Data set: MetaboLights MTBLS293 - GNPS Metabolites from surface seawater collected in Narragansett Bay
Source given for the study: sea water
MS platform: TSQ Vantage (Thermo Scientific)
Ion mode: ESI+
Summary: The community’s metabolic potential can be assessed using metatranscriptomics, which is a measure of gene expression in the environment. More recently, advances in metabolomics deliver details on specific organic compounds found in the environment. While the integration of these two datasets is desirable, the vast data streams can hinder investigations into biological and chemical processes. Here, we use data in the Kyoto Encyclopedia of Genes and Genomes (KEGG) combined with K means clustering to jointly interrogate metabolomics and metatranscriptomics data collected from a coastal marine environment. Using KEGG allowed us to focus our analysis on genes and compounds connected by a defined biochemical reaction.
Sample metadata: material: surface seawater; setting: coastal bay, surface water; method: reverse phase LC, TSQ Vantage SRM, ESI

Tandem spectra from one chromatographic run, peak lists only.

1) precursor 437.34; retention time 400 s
185.998	5
323.207	4
348.159	5
352.010	4
390.884	6
391.818	100
392.471	9
419.006	8
420.201	12
424.753	4
427.743	5
428.247	8
428.849	13
429.703	4

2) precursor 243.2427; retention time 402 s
116.154	3
190.943	5
199.178	36
199.852	2
201.052	2
202.971	12
206.891	3
208.948	49
225.819	8
226.958	100
229.035	3

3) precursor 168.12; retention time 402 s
82.987	2
108.949	6
112.031	10
117.058	3
124.959	4
126.867	52
138.158	5
140.027	2
141.095	4
149.809	32
151.001	100
157.034	2
159.035	5

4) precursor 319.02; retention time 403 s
162.959	12
187.201	30
188.116	11
205.058	13
240.980	8
259.063	17
277.028	11
277.811	25
283.091	19
284.140	23
296.101	14
300.246	9
301.204	49
302.091	100

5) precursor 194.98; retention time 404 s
88.985	7
133.018	10
134.970	17
138.005	10
151.109	3
152.908	5
153.865	100
159.111	4
160.809	2
163.055	3
165.982	8
167.210	2
176.225	4
177.035	17

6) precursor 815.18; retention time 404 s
484.544	24
497.421	49
683.611	38
723.053	100
771.276	26
779.365	62
785.283	71
794.415	83
795.211	35
797.484	71
798.287	50

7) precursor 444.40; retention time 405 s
213.883	25
283.088	20
314.110	26
330.111	27
339.166	29
339.746	22
355.222	21
401.329	31
407.409	27
426.203	32
427.124	100
429.253	18
431.925	55
434.917	22

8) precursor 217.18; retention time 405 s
72.926	11
127.037	65
144.987	15
155.011	78
170.989	27
172.089	13
173.176	33
174.957	100
175.867	85
184.833	18
196.201	44
199.066	97
200.060	32
208.158	16

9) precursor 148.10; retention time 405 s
57.969	5
86.948	5
102.868	4
105.917	2
107.084	8
112.115	4
120.934	17
126.982	60
130.048	100
132.917	3
135.935	21

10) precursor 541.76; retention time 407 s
232.034	7
377.151	9
489.403	6
493.997	9
500.974	16
503.379	7
505.892	9
511.210	7
515.424	28
524.098	59
524.998	14
532.098	10
532.784	100
533.458	28

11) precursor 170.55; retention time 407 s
88.887	100
124.130	3
128.059	3
136.936	3
138.055	3
149.819	9
151.895	13
153.109	11

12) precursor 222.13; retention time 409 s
140.092	4
151.123	5
163.104	31
172.099	22
176.823	10
177.991	77
180.972	60
187.242	17
194.199	7
201.113	9
204.007	100
204.958	21
207.053	37
210.076	11
